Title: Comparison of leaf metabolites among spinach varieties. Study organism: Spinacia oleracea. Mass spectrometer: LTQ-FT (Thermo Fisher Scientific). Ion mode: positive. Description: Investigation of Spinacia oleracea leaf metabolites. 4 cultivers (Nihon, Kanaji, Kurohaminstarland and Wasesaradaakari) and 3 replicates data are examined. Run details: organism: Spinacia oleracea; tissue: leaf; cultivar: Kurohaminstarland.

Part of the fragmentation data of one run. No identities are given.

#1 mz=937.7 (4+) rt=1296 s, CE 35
TALL: 900.6 / 904.2 / 905.2 / 908.7 / 909.4 / 921.6 / 1168.4 / 1200.9 / 1205.4 / 1211.7 / 1217.0
MEDIUM: 886.1 / 902.2 / 912.6 / 917.3 / 924.1 / 1133.2 / 1135.7 / 1148.7 / 1152.6 / 1162.4 / 1165.9 / 1179.0 / 1188.5 / 1195.3 / 1197.7 / 1198.5 / 1206.3

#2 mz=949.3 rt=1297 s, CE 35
TALL: 344.1 / 604.4 / 849.4 / 856.1 / 913.7 / 929.4
MEDIUM: 347.2 / 386.9 / 389.2 / 479.2 / 486.1 / 575.4 / 611.4 / 813.6 / 899.3 / 922.5
SHORT: 522.5 / 660.4 / 812.7

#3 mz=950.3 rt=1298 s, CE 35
TALL: 871.6 / 881.8 / 883.4 / 894.7 / 918.3 / 923.1 / 928.4 / 930.4 / 932.0 / 935.2
MEDIUM: 330.2 / 347.5 / 444.3 / 567.3 / 602.3 / 656.0 / 702.2 / 703.5 / 756.2 / 782.2 / 787.8 / 793.7 / 876.4 / 892.0 / 931.2
SHORT: 668.2 / 698.4 / 774.6

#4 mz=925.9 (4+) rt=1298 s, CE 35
TALL: 885.7 / 890.1 / 893.4 / 898.1 / 901.8 / 912.3 / 1156.4 / 1183.6 / 1186.1 / 1196.5 / 1197.3
MEDIUM: 853.8 / 861.7 / 894.4 / 908.2 / 910.7 / 997.7 / 1102.0 / 1109.3 / 1118.9 / 1153.9 / 1157.9 / 1164.2 / 1174.1 / 1180.5 / 1187.3 / 1191.9 / 1202.2

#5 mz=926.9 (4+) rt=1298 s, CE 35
TALL: 890.0 / 893.9 / 897.8 / 898.6 / 902.3 / 908.7 / 911.1 / 1115.5 / 1151.0 / 1154.4 / 1183.8 / 1186.7 / 1191.7 / 1197.0 / 1197.8 / 1203.1
MEDIUM: 873.1 / 906.9 / 1119.7 / 1121.7 / 1137.9 / 1142.4 / 1147.8 / 1155.5 / 1156.9 / 1170.8 / 1174.2 / 1185.9

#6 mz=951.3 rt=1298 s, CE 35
TALL: 879.5 / 906.9 / 912.6 / 922.1 / 922.9 / 930.4 / 931.0 / 934.5
MEDIUM: 389.4 / 641.3 / 656.0 / 710.1 / 727.2 / 728.3 / 736.1 / 775.5 / 820.3 / 901.4 / 917.0 / 926.7
SHORT: 401.5 / 789.1 / 868.6 / 933.3

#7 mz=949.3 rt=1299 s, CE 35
TALL: 410.3 / 688.5 / 700.2 / 817.7 / 883.2 / 917.0 / 931.8
MEDIUM: 635.0 / 769.5 / 801.6 / 861.4

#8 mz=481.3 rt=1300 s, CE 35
TALL: 371.2 / 445.1 / 463.1
MEDIUM: 303.2 / 427.3

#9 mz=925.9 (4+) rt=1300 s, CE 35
TALL: 865.2 / 890.3 / 893.9 / 898.2 / 901.9 / 910.8 / 912.9 / 1101.9 / 1118.6 / 1147.7 / 1150.7 / 1158.7 / 1167.4 / 1183.3 / 1186.1 / 1190.9 / 1196.9 / 1202.6
MEDIUM: 875.7 / 886.8 / 893.0 / 897.5 / 1123.8 / 1140.7 / 1156.8 / 1177.1 / 1181.8 / 1197.6

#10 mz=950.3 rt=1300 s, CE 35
TALL: 610.2 / 727.3 / 738.4 / 899.2 / 910.5 / 931.6
MEDIUM: 345.6 / 462.4 / 768.2 / 932.7

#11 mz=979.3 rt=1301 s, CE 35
TALL: 902.9 / 948.7 / 963.0
MEDIUM: 389.1 / 713.4 / 911.4 / 961.1
SHORT: 630.9 / 641.2 / 817.1 / 889.2 / 919.6

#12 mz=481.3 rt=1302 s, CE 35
TALL: 371.2 / 445.1
MEDIUM: 303.3 / 427.2 / 463.2
